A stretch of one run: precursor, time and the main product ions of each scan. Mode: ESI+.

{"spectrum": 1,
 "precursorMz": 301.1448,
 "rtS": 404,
 "x": [106.050, 118.921, 120.093, 136.933, 140.923, 154.943, 157.936, 166.932, 172.951, 190.959, 192.961, 194.911, 210.965, 213.982],
 "intensity": [14, 22, 12, 100, 13, 59, 13, 14, 26, 14, 16, 17, 22, 14]}

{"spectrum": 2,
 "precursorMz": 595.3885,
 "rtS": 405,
 "x": [131.079, 167.980, 329.243, 365.158, 367.863, 369.372, 388.858, 416.844, 432.270, 465.251, 526.291, 527.288, 572.808, 595.387],
 "intensity": [3, 3, 4, 5, 3, 4, 4, 3, 3, 5, 8, 6, 3, 100]}

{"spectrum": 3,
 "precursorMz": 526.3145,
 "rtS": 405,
 "x": [106.050, 155.010, 167.979, 184.074, 185.077, 216.988, 234.998, 267.271, 341.309, 342.307, 354.306, 465.238, 466.242, 483.249],
 "intensity": [15, 32, 48, 55, 33, 37, 25, 20, 100, 35, 14, 49, 24, 16]}

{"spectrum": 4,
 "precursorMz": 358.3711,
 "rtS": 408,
 "x": [102.094, 106.090, 231.893, 238.255, 244.875, 290.898, 295.820, 301.927, 314.346, 315.355, 327.923, 340.361, 341.362, 358.372],
 "intensity": [6, 12, 5, 5, 5, 5, 5, 6, 8, 8, 5, 24, 5, 100]}

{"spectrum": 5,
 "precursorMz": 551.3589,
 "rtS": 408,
 "x": [207.137, 246.188, 316.697, 333.660, 343.341, 378.818, 405.444, 441.241, 448.322, 461.280, 468.019, 482.370, 549.393, 551.360],
 "intensity": [16, 10, 10, 10, 19, 13, 10, 11, 11, 12, 11, 14, 11, 100]}

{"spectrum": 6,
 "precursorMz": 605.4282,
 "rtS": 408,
 "x": [253.143, 339.913, 353.146, 369.828, 380.855, 411.837, 419.269, 433.736, 465.246, 465.371, 474.166, 479.799, 561.146, 605.426],
 "intensity": [26, 42, 32, 28, 39, 33, 28, 34, 26, 27, 28, 36, 28, 100]}

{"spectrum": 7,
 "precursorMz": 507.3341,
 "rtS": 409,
 "x": [215.098, 287.061, 302.893, 323.859, 342.306, 360.291, 378.187, 381.199, 388.803, 392.820, 392.860, 415.837, 451.822, 507.332],
 "intensity": [14, 22, 16, 15, 15, 18, 14, 14, 14, 16, 15, 18, 15, 100]}

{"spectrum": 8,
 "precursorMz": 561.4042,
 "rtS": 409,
 "x": [208.006, 240.932, 368.898, 378.892, 389.157, 410.807, 413.025, 427.159, 435.101, 490.847, 492.811, 517.094, 543.128, 561.400],
 "intensity": [13, 15, 15, 13, 13, 15, 16, 13, 20, 15, 13, 18, 14, 100]}

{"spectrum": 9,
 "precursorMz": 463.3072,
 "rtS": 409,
 "x": [170.996, 190.959, 195.062, 210.982, 216.077, 259.994, 290.165, 348.126, 381.018, 386.902, 388.340, 421.097, 454.063, 463.304],
 "intensity": [9, 9, 9, 9, 9, 10, 9, 11, 9, 9, 10, 9, 9, 100]}

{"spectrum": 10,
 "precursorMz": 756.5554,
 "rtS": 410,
 "x": [124.080, 146.982, 184.075, 197.136, 413.286, 551.509, 573.489, 574.502, 589.445, 642.779, 648.788, 680.473, 697.480, 756.549],
 "intensity": [14, 31, 100, 13, 17, 14, 22, 13, 11, 14, 12, 12, 29, 21]}

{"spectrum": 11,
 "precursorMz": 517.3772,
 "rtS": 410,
 "x": [109.100, 308.915, 349.058, 349.244, 354.909, 360.385, 413.931, 416.182, 423.026, 431.162, 433.185, 461.814, 498.350, 517.377],
 "intensity": [11, 11, 9, 13, 12, 11, 10, 10, 15, 11, 12, 10, 13, 100]}

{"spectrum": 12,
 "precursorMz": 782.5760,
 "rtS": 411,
 "x": [146.984, 184.077, 220.957, 265.277, 346.016, 384.315, 390.316, 599.514, 608.691, 643.531, 657.148, 723.497, 725.517, 782.572],
 "intensity": [56, 35, 17, 17, 16, 17, 19, 24, 25, 19, 16, 24, 17, 100]}

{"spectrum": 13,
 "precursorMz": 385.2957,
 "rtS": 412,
 "x": [122.951, 166.067, 218.947, 252.906, 266.867, 273.857, 295.197, 297.908, 311.877, 313.215, 327.890, 331.219, 365.987, 385.296],
 "intensity": [9, 9, 10, 9, 10, 10, 15, 9, 9, 11, 17, 25, 9, 100]}

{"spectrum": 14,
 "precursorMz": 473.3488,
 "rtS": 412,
 "x": [172.073, 219.929, 250.954, 314.212, 329.926, 350.834, 355.408, 357.192, 381.395, 386.355, 395.923, 413.264, 434.856, 473.350],
 "intensity": [21, 23, 20, 23, 21, 24, 21, 21, 20, 22, 21, 21, 24, 100]}

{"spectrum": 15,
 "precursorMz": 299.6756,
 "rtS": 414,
 "x": [136.930, 146.005, 149.015, 159.828, 173.129, 178.050, 185.084, 196.974, 209.957, 218.921, 222.036, 230.928, 258.283, 270.917],
 "intensity": [73, 73, 73, 71, 82, 76, 78, 73, 94, 100, 86, 71, 93, 75]}

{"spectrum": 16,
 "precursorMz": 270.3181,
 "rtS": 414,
 "x": [118.000, 136.932, 154.951, 158.986, 160.934, 162.006, 175.953, 185.970, 212.930, 216.048, 223.926, 225.955, 230.940, 240.945],
 "intensity": [45, 100, 56, 50, 57, 58, 51, 49, 54, 50, 69, 42, 51, 71]}

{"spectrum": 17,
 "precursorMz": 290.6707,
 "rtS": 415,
 "x": [97.975, 136.930, 140.920, 158.044, 183.075, 184.077, 196.095, 202.940, 221.938, 239.923, 242.049, 244.928, 251.932, 252.087],
 "intensity": [41, 100, 48, 41, 44, 40, 55, 44, 44, 54, 43, 41, 44, 44]}

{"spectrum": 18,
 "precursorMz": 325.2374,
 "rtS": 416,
 "x": [135.099, 136.940, 181.061, 184.078, 186.220, 226.923, 242.923, 252.960, 262.932, 271.898, 278.936, 280.919, 280.947, 291.027],
 "intensity": [45, 50, 50, 49, 100, 54, 91, 65, 49, 82, 58, 48, 47, 53]}

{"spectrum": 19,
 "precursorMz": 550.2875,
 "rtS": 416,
 "x": [179.977, 183.967, 254.015, 381.278, 443.229, 444.230, 461.239, 462.239, 478.318, 479.246, 480.258, 481.255, 504.280, 505.286],
 "intensity": [24, 19, 28, 24, 39, 23, 100, 40, 20, 66, 20, 29, 58, 26]}

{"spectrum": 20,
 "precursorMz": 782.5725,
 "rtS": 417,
 "x": [146.984, 184.076, 478.366, 522.361, 577.519, 579.534, 599.520, 600.510, 613.724, 666.215, 689.118, 723.507, 724.515, 782.572],
 "intensity": [43, 76, 25, 21, 20, 21, 36, 32, 24, 21, 20, 65, 28, 100]}

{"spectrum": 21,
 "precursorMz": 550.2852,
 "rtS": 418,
 "x": [184.076, 207.977, 310.722, 319.967, 350.301, 352.880, 360.862, 442.489, 443.223, 461.242, 479.243, 487.274, 504.277, 519.046],
 "intensity": [100, 33, 34, 33, 31, 32, 39, 32, 81, 65, 91, 31, 88, 31]}

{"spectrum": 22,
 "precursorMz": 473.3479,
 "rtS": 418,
 "x": [149.131, 163.016, 292.986, 305.242, 310.922, 369.357, 390.914, 392.824, 396.844, 401.287, 414.851, 438.853, 457.432, 473.348],
 "intensity": [10, 11, 9, 10, 9, 10, 10, 9, 9, 10, 9, 9, 9, 100]}

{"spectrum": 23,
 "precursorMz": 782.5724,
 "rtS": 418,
 "x": [107.970, 123.040, 146.981, 184.074, 390.328, 577.518, 579.548, 602.241, 651.960, 671.728, 685.643, 723.509, 757.690, 782.570],
 "intensity": [32, 29, 60, 91, 31, 35, 29, 31, 33, 29, 34, 32, 31, 100]}

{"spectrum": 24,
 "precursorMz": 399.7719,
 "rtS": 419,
 "x": [117.070, 184.080, 258.757, 295.195, 309.303, 312.888, 314.212, 321.211, 331.392, 339.222, 358.243, 378.253, 380.276, 393.440],
 "intensity": [37, 33, 35, 38, 35, 32, 39, 100, 32, 94, 49, 32, 58, 32]}

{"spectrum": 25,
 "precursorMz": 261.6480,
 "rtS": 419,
 "x": [134.941, 143.985, 170.968, 200.954, 226.935, 229.937, 230.946, 231.021, 231.936, 236.945, 237.947, 240.935, 252.941, 255.957],
 "intensity": [36, 38, 39, 43, 40, 39, 37, 48, 38, 100, 50, 49, 39, 73]}

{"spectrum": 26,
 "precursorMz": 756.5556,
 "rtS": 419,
 "x": [146.983, 184.076, 366.212, 414.255, 551.515, 552.504, 573.491, 574.495, 578.538, 610.268, 653.745, 697.483, 698.496, 756.550],
 "intensity": [11, 100, 8, 9, 9, 13, 18, 11, 8, 10, 8, 23, 12, 22]}

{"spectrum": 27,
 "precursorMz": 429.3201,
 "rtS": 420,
 "x": [90.975, 136.933, 158.978, 244.887, 267.085, 276.899, 303.853, 311.298, 312.924, 313.206, 321.213, 331.213, 339.217, 429.322],
 "intensity": [23, 21, 27, 22, 23, 23, 22, 30, 21, 47, 27, 25, 30, 100]}

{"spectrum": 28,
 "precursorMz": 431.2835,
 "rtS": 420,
 "x": [295.195, 311.299, 312.295, 312.915, 313.208, 321.207, 337.211, 339.223, 358.230, 360.877, 369.139, 371.019, 429.322, 431.281],
 "intensity": [22, 56, 30, 34, 33, 17, 18, 43, 19, 19, 21, 18, 76, 100]}

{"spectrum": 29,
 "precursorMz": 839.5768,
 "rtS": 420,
 "x": [146.118, 572.389, 577.509, 611.763, 641.272, 656.190, 684.247, 688.695, 691.702, 698.828, 731.327, 792.529, 836.579, 839.584],
 "intensity": [24, 17, 18, 19, 26, 24, 26, 21, 19, 20, 23, 24, 18, 100]}

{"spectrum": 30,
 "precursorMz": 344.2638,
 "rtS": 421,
 "x": [99.023, 107.093, 112.992, 119.087, 184.080, 240.047, 241.857, 246.097, 249.911, 250.257, 254.056, 288.902, 297.902, 320.893],
 "intensity": [29, 31, 29, 43, 100, 39, 31, 37, 44, 32, 30, 31, 39, 41]}

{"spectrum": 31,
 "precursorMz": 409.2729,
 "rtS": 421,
 "x": [133.055, 137.138, 232.940, 274.899, 295.198, 313.209, 314.207, 316.861, 331.221, 332.227, 355.115, 373.238, 388.895, 409.273],
 "intensity": [27, 24, 24, 23, 24, 100, 22, 22, 75, 44, 22, 22, 50, 76]}

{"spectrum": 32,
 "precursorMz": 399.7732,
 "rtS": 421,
 "x": [194.937, 239.240, 311.895, 321.210, 321.894, 326.911, 331.215, 339.220, 340.230, 357.233, 358.262, 371.272, 372.281, 373.873],
 "intensity": [32, 33, 39, 86, 33, 38, 40, 85, 49, 100, 33, 35, 33, 32]}

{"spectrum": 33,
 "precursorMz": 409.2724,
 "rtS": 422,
 "x": [144.080, 231.927, 234.937, 241.149, 295.198, 301.910, 313.205, 314.207, 331.217, 343.699, 350.868, 367.184, 406.771, 409.270],
 "intensity": [18, 20, 19, 19, 74, 19, 100, 23, 50, 20, 18, 27, 18, 67]}

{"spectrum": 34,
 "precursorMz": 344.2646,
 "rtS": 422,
 "x": [105.000, 109.103, 131.090, 138.133, 184.076, 199.049, 237.988, 238.271, 240.271, 250.258, 264.277, 282.919, 298.258, 344.262],
 "intensity": [62, 44, 43, 46, 93, 43, 44, 49, 100, 43, 38, 44, 57, 60]}

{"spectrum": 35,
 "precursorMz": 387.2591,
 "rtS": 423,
 "x": [254.161, 294.220, 294.910, 302.934, 313.208, 331.223, 334.872, 349.241, 355.259, 355.770, 361.864, 364.768, 385.177, 385.289],
 "intensity": [71, 73, 71, 82, 79, 98, 93, 71, 100, 72, 72, 74, 84, 75]}

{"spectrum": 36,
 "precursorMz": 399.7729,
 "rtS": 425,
 "x": [113.137, 166.059, 262.922, 295.200, 295.872, 314.209, 320.915, 331.216, 339.226, 341.224, 357.233, 359.177, 366.246, 370.272],
 "intensity": [39, 39, 38, 41, 36, 44, 38, 59, 100, 39, 53, 39, 39, 38]}

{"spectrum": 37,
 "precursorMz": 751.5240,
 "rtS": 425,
 "x": [184.077, 370.885, 383.216, 455.255, 533.376, 588.803, 663.444, 667.160, 692.733, 695.502, 706.848, 707.499, 749.168, 751.526],
 "intensity": [56, 36, 33, 32, 30, 34, 31, 32, 32, 29, 30, 29, 31, 100]}

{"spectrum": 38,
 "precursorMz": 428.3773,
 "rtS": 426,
 "x": [170.939, 180.958, 240.127, 260.138, 267.275, 277.161, 295.192, 308.908, 311.299, 311.835, 313.199, 331.213, 340.889, 428.374],
 "intensity": [36, 34, 39, 35, 35, 36, 45, 32, 37, 36, 44, 100, 32, 54]}

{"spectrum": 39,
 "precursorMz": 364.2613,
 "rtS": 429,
 "x": [104.108, 184.067, 240.032, 266.926, 276.906, 284.914, 288.905, 300.889, 320.893, 330.384, 330.870, 355.260, 357.655, 360.884],
 "intensity": [35, 33, 51, 36, 47, 35, 38, 100, 36, 35, 36, 35, 38, 39]}

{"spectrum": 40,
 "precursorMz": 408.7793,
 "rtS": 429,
 "x": [265.270, 268.147, 295.201, 296.194, 297.208, 299.908, 313.203, 331.216, 332.224, 332.882, 364.762, 368.871, 370.887, 374.284],
 "intensity": [29, 26, 100, 39, 47, 24, 58, 65, 53, 23, 28, 25, 27, 32]}

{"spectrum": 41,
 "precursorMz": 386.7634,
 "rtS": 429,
 "x": [180.957, 222.027, 248.151, 251.907, 261.157, 327.880, 331.218, 344.914, 352.871, 355.255, 358.235, 364.757, 373.207, 373.292],
 "intensity": [83, 90, 61, 52, 49, 51, 78, 49, 51, 69, 53, 100, 56, 62]}

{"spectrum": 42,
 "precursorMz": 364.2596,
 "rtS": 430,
 "x": [152.952, 184.079, 228.960, 237.138, 240.019, 246.903, 301.903, 310.873, 320.901, 321.896, 355.256, 358.710, 362.240, 364.254],
 "intensity": [52, 62, 54, 59, 54, 52, 59, 53, 58, 54, 100, 53, 52, 56]}

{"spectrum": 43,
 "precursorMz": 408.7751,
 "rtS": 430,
 "x": [122.099, 151.050, 295.196, 302.888, 313.206, 314.207, 321.236, 331.218, 354.883, 356.204, 360.261, 367.191, 373.266, 407.169],
 "intensity": [23, 19, 42, 19, 81, 22, 18, 100, 19, 23, 18, 28, 26, 20]}

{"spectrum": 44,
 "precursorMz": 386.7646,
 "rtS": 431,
 "x": [239.239, 240.032, 250.252, 261.044, 295.200, 313.213, 319.664, 331.237, 355.254, 355.759, 356.313, 364.265, 364.755, 367.718],
 "intensity": [46, 70, 60, 46, 55, 65, 42, 48, 82, 100, 49, 60, 57, 45]}

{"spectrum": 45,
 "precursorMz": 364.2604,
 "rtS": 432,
 "x": [209.090, 238.953, 246.144, 264.272, 282.912, 298.183, 300.894, 304.926, 313.880, 325.014, 347.918, 356.937, 362.246, 364.255],
 "intensity": [81, 57, 65, 66, 66, 84, 70, 63, 100, 60, 77, 81, 78, 83]}

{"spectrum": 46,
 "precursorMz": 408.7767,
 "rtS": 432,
 "x": [184.074, 295.197, 296.200, 313.207, 314.204, 315.218, 319.199, 331.219, 332.220, 343.315, 355.188, 361.876, 364.767, 388.899],
 "intensity": [27, 100, 27, 100, 56, 31, 29, 79, 46, 30, 29, 31, 51, 32]}

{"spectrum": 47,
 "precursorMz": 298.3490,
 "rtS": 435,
 "x": [154.083, 164.907, 168.988, 172.956, 184.902, 185.943, 194.937, 214.923, 216.897, 229.129, 254.929, 269.923, 278.901, 298.346],
 "intensity": [49, 43, 52, 46, 43, 83, 51, 44, 50, 48, 56, 67, 61, 100]}

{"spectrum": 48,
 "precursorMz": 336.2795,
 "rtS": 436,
 "x": [109.105, 135.004, 162.919, 197.933, 234.068, 250.254, 253.115, 268.923, 277.267, 290.874, 292.982, 294.866, 294.896, 312.927],
 "intensity": [56, 55, 64, 54, 65, 100, 54, 56, 66, 55, 54, 59, 55, 73]}

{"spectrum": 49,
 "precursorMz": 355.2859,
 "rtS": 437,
 "x": [158.024, 225.127, 228.936, 262.906, 272.881, 276.893, 284.095, 290.915, 292.908, 294.904, 306.290, 309.919, 337.894, 355.286],
 "intensity": [25, 30, 28, 26, 38, 30, 37, 27, 25, 38, 25, 31, 28, 100]}

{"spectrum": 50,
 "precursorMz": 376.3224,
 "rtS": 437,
 "x": [111.095, 118.000, 151.015, 196.915, 198.017, 242.867, 265.909, 265.932, 278.903, 294.906, 312.916, 314.897, 330.922, 336.881],
 "intensity": [32, 36, 33, 31, 42, 40, 31, 36, 32, 52, 39, 33, 100, 38]}

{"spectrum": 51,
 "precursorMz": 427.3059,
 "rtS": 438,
 "x": [97.104, 191.190, 237.111, 270.999, 312.180, 331.227, 339.225, 343.191, 357.233, 362.849, 368.039, 370.264, 392.379, 427.311],
 "intensity": [54, 79, 48, 58, 44, 52, 100, 46, 57, 46, 43, 51, 46, 83]}

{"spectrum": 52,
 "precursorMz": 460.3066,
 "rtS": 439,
 "x": [184.035, 282.949, 321.217, 339.223, 342.272, 354.872, 361.240, 365.268, 406.232, 417.189, 418.208, 426.381, 458.416, 460.309],
 "intensity": [42, 51, 41, 58, 42, 53, 44, 49, 42, 41, 47, 50, 43, 100]}

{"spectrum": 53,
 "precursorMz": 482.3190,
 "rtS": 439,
 "x": [151.150, 181.082, 291.088, 300.690, 326.335, 329.651, 341.297, 355.926, 384.940, 413.733, 478.337, 480.410, 480.455, 482.323],
 "intensity": [26, 22, 23, 27, 24, 22, 23, 24, 24, 24, 34, 100, 31, 34]}

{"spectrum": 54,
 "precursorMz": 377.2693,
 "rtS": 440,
 "x": [242.901, 256.881, 258.882, 267.144, 273.015, 274.892, 276.888, 276.910, 278.886, 294.904, 295.909, 312.915, 331.859, 356.890],
 "intensity": [47, 43, 43, 37, 49, 40, 100, 40, 40, 39, 51, 64, 49, 40]}

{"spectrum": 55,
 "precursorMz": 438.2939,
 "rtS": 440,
 "x": [235.948, 282.909, 295.201, 304.085, 313.213, 336.224, 337.206, 339.213, 346.957, 377.854, 394.860, 410.904, 419.750, 438.289],
 "intensity": [26, 22, 40, 25, 40, 25, 24, 24, 24, 26, 23, 26, 23, 100]}

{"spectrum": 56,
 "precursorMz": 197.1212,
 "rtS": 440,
 "x": [96.046, 120.954, 134.946, 138.952, 140.950, 154.036, 156.963, 158.973, 170.973, 172.973, 174.977, 176.979, 184.959, 187.946],
 "intensity": [26, 28, 34, 32, 33, 30, 100, 47, 26, 31, 83, 75, 29, 34]}

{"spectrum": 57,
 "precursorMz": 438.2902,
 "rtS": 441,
 "x": [177.119, 243.100, 294.193, 296.200, 302.902, 313.204, 321.218, 329.023, 356.907, 386.226, 392.194, 406.234, 420.305, 438.293],
 "intensity": [35, 34, 35, 40, 37, 40, 34, 36, 44, 42, 34, 35, 45, 100]}

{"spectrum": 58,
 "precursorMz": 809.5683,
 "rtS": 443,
 "x": [104.112, 120.965, 175.101, 184.076, 340.294, 424.670, 483.796, 495.298, 605.554, 627.549, 679.705, 746.463, 753.680, 809.570],
 "intensity": [18, 19, 21, 62, 17, 21, 17, 20, 18, 17, 20, 17, 17, 100]}

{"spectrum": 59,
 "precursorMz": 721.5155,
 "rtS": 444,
 "x": [131.072, 181.088, 184.075, 241.108, 259.179, 438.849, 504.334, 570.267, 586.396, 636.282, 664.496, 666.516, 667.515, 721.511],
 "intensity": [10, 9, 56, 9, 12, 10, 9, 10, 9, 11, 9, 9, 10, 100]}

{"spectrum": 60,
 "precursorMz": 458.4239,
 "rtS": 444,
 "x": [104.110, 120.077, 156.139, 174.150, 175.151, 180.959, 247.244, 313.198, 315.713, 320.885, 324.892, 325.310, 347.851, 358.250],
 "intensity": [19, 19, 45, 97, 28, 19, 19, 19, 19, 22, 20, 100, 22, 22]}

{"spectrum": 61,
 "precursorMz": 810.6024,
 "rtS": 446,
 "x": [104.108, 146.983, 184.075, 185.076, 209.003, 230.172, 427.422, 457.866, 488.201, 727.521, 749.512, 784.559, 808.575, 810.609],
 "intensity": [45, 32, 100, 36, 23, 23, 25, 22, 23, 22, 38, 20, 23, 28]}

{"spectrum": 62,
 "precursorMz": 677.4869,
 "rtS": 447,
 "x": [133.087, 137.054, 137.079, 184.075, 251.932, 393.270, 394.277, 428.867, 493.108, 495.718, 505.788, 581.265, 615.298, 677.485],
 "intensity": [4, 4, 4, 18, 5, 4, 4, 4, 4, 4, 4, 4, 4, 100]}

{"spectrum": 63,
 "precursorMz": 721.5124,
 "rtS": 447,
 "x": [184.075, 185.077, 337.276, 359.257, 360.261, 424.838, 471.025, 475.128, 512.848, 578.260, 586.728, 624.137, 674.687, 721.516],
 "intensity": [81, 13, 13, 12, 12, 12, 13, 12, 14, 13, 13, 14, 17, 100]}

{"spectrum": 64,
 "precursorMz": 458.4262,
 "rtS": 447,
 "x": [126.031, 174.149, 175.148, 212.923, 321.211, 325.316, 326.316, 339.224, 357.234, 399.085, 401.080, 417.091, 419.091, 420.096],
 "intensity": [20, 100, 18, 19, 22, 40, 27, 32, 28, 24, 24, 49, 29, 22]}

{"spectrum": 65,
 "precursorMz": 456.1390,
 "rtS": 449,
 "x": [117.091, 125.003, 156.140, 174.154, 271.891, 297.033, 325.316, 359.042, 361.209, 399.082, 417.094, 418.099, 419.095, 433.128],
 "intensity": [55, 49, 100, 85, 53, 51, 63, 71, 52, 71, 83, 63, 73, 95]}

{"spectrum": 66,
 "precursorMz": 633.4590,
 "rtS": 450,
 "x": [226.948, 237.108, 261.109, 422.744, 477.839, 480.863, 484.812, 528.332, 552.771, 556.742, 575.473, 589.064, 625.958, 633.461],
 "intensity": [7, 4, 3, 4, 4, 4, 3, 4, 3, 4, 4, 4, 4, 100]}

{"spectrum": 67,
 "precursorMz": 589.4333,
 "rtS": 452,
 "x": [109.098, 140.149, 262.135, 295.197, 312.968, 343.189, 369.170, 386.848, 393.318, 396.902, 415.236, 470.161, 535.147, 589.431],
 "intensity": [4, 4, 6, 4, 4, 4, 4, 4, 4, 4, 5, 5, 5, 100]}

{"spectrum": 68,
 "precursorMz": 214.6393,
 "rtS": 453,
 "x": [109.103, 112.991, 131.004, 133.089, 146.997, 147.101, 152.956, 155.919, 158.855, 182.940, 191.941, 192.994, 193.949, 198.112],
 "intensity": [64, 45, 77, 42, 86, 43, 46, 100, 49, 57, 49, 54, 49, 51]}

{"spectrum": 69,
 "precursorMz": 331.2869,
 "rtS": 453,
 "x": [95.086, 96.087, 97.090, 109.099, 123.119, 184.070, 191.945, 194.915, 207.931, 215.098, 250.869, 271.124, 272.949, 311.206],
 "intensity": [52, 44, 44, 43, 100, 42, 48, 43, 56, 45, 45, 50, 44, 61]}

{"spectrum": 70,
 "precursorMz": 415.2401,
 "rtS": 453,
 "x": [125.021, 149.014, 295.197, 296.199, 296.204, 313.207, 314.207, 315.215, 331.219, 332.223, 339.229, 341.228, 343.195, 359.252],
 "intensity": [18, 14, 75, 21, 34, 43, 15, 15, 100, 16, 34, 18, 14, 18]}

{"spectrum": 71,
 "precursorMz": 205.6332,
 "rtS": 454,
 "x": [109.100, 114.000, 115.974, 125.984, 131.001, 132.009, 135.104, 149.015, 163.978, 175.093, 175.154, 184.948, 184.970, 199.937],
 "intensity": [32, 24, 49, 27, 100, 27, 21, 62, 21, 25, 25, 23, 24, 32]}

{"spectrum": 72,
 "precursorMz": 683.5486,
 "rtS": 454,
 "x": [184.081, 279.997, 301.063, 352.192, 353.271, 354.270, 395.301, 472.836, 476.787, 496.800, 574.247, 641.094, 643.109, 644.087],
 "intensity": [13, 14, 13, 13, 100, 25, 12, 18, 17, 14, 15, 19, 33, 13]}

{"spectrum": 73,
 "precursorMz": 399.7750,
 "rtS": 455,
 "x": [255.212, 298.262, 313.209, 317.200, 321.212, 322.222, 331.220, 332.229, 339.224, 340.224, 357.229, 359.227, 378.280, 398.203],
 "intensity": [21, 27, 30, 23, 54, 33, 35, 23, 100, 41, 39, 21, 27, 22]}

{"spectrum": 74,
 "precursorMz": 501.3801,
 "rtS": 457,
 "x": [138.969, 140.991, 184.081, 265.248, 328.897, 361.278, 382.928, 400.996, 421.889, 424.096, 438.866, 457.160, 460.827, 501.379],
 "intensity": [7, 8, 6, 6, 7, 6, 7, 6, 6, 6, 6, 6, 6, 100]}

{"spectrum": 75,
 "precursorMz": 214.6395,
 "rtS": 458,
 "x": [95.089, 131.001, 134.940, 149.017, 151.929, 153.000, 156.960, 160.109, 167.025, 174.972, 188.924, 190.036, 191.942, 198.120],
 "intensity": [28, 100, 37, 24, 32, 30, 26, 39, 24, 25, 25, 27, 28, 30]}

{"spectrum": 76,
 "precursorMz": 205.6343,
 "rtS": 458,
 "x": [98.977, 99.978, 100.987, 109.101, 112.034, 112.992, 125.987, 131.003, 134.994, 145.016, 149.013, 151.152, 156.053, 157.054],
 "intensity": [23, 10, 13, 10, 11, 20, 10, 100, 13, 11, 42, 11, 11, 13]}

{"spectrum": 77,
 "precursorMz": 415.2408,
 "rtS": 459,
 "x": [107.009, 112.992, 131.001, 137.020, 149.014, 155.028, 295.199, 296.200, 313.206, 314.216, 315.203, 331.219, 332.224, 413.328],
 "intensity": [8, 9, 12, 9, 8, 11, 84, 12, 100, 24, 7, 100, 23, 62]}

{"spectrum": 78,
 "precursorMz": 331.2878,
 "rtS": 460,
 "x": [93.071, 95.086, 97.102, 98.109, 103.077, 109.101, 110.105, 123.116, 124.122, 137.133, 179.100, 184.078, 194.077, 313.202],
 "intensity": [17, 100, 19, 20, 20, 70, 16, 35, 18, 16, 24, 19, 17, 26]}

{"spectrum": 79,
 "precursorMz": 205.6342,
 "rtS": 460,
 "x": [95.087, 98.978, 100.991, 109.096, 112.991, 114.989, 131.002, 149.011, 151.042, 156.053, 167.026, 171.033, 174.954, 182.940],
 "intensity": [27, 13, 19, 10, 36, 10, 100, 48, 11, 9, 20, 10, 10, 10]}

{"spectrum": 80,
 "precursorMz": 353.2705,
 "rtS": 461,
 "x": [111.120, 131.002, 134.995, 184.081, 194.909, 219.089, 223.047, 272.059, 295.200, 313.207, 314.215, 331.234, 333.218, 349.959],
 "intensity": [39, 53, 32, 36, 33, 39, 49, 33, 39, 73, 100, 64, 34, 37]}

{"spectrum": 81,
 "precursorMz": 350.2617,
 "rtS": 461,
 "x": [95.085, 112.029, 131.000, 149.013, 223.052, 231.141, 232.147, 233.141, 240.151, 295.196, 313.210, 314.204, 331.219, 332.223],
 "intensity": [28, 49, 47, 62, 63, 99, 30, 42, 31, 40, 97, 37, 100, 31]}

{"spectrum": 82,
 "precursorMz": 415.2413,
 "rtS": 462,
 "x": [109.115, 276.892, 295.196, 296.199, 297.209, 313.208, 314.208, 315.215, 321.211, 331.219, 357.235, 367.195, 413.294, 413.330],
 "intensity": [18, 24, 54, 44, 16, 95, 36, 17, 23, 100, 22, 20, 23, 46]}

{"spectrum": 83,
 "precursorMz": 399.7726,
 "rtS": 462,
 "x": [150.134, 161.029, 239.236, 241.152, 286.155, 313.206, 321.212, 329.055, 331.219, 339.220, 340.226, 355.266, 357.236, 369.070],
 "intensity": [18, 18, 19, 17, 20, 21, 42, 17, 41, 100, 36, 17, 25, 19]}

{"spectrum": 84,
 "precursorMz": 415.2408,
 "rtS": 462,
 "x": [125.006, 255.152, 295.198, 313.207, 320.906, 321.221, 322.221, 323.224, 331.216, 339.224, 343.195, 357.239, 371.034, 413.324],
 "intensity": [30, 31, 80, 100, 37, 34, 38, 43, 74, 37, 34, 28, 32, 56]}

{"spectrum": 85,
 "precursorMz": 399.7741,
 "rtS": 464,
 "x": [125.000, 245.115, 272.151, 278.172, 295.198, 313.205, 321.212, 323.220, 325.204, 331.221, 339.223, 340.231, 357.233, 358.240],
 "intensity": [21, 17, 23, 17, 19, 36, 37, 20, 19, 37, 100, 19, 30, 32]}

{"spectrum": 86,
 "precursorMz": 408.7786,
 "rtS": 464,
 "x": [163.156, 174.107, 281.184, 286.950, 295.195, 299.190, 313.210, 315.213, 317.199, 321.204, 331.218, 343.199, 349.229, 364.261],
 "intensity": [36, 33, 51, 29, 77, 70, 100, 27, 44, 27, 79, 38, 39, 28]}

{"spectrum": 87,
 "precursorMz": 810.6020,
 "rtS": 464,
 "x": [184.075, 208.000, 483.262, 509.267, 539.262, 564.767, 603.538, 603.707, 615.713, 686.759, 792.680, 808.584, 808.630, 810.595],
 "intensity": [100, 36, 14, 12, 11, 14, 14, 14, 11, 12, 12, 49, 21, 27]}

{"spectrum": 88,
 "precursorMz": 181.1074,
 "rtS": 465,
 "x": [93.069, 96.939, 105.001, 105.074, 119.021, 121.039, 123.121, 134.942, 136.075, 138.959, 144.929, 158.971, 161.048, 165.019],
 "intensity": [43, 41, 100, 49, 50, 55, 58, 41, 42, 61, 44, 42, 53, 51]}

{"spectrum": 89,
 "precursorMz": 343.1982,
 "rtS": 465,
 "x": [97.970, 110.976, 112.992, 117.072, 119.018, 131.086, 153.022, 165.027, 170.097, 171.031, 211.068, 249.012, 254.072, 343.198],
 "intensity": [24, 18, 16, 21, 21, 21, 20, 17, 15, 35, 18, 17, 15, 100]}

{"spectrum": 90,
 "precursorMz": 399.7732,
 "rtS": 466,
 "x": [190.064, 196.937, 295.193, 299.918, 313.206, 321.210, 331.219, 332.233, 339.227, 340.234, 343.195, 357.239, 358.763, 361.209],
 "intensity": [16, 17, 21, 16, 18, 42, 34, 21, 100, 23, 86, 31, 16, 36]}

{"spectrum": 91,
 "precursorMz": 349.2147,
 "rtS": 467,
 "x": [109.102, 197.057, 204.915, 206.974, 212.927, 213.039, 228.978, 232.057, 236.211, 284.871, 307.894, 313.863, 342.254, 346.827],
 "intensity": [98, 77, 96, 89, 84, 96, 70, 82, 98, 73, 79, 75, 96, 100]}

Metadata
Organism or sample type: Homo sapiens
Acquired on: maXis
Extract: ethyl acetate then methanol
Method: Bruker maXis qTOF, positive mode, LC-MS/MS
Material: sputum
Clinical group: cystic fibrosis
Data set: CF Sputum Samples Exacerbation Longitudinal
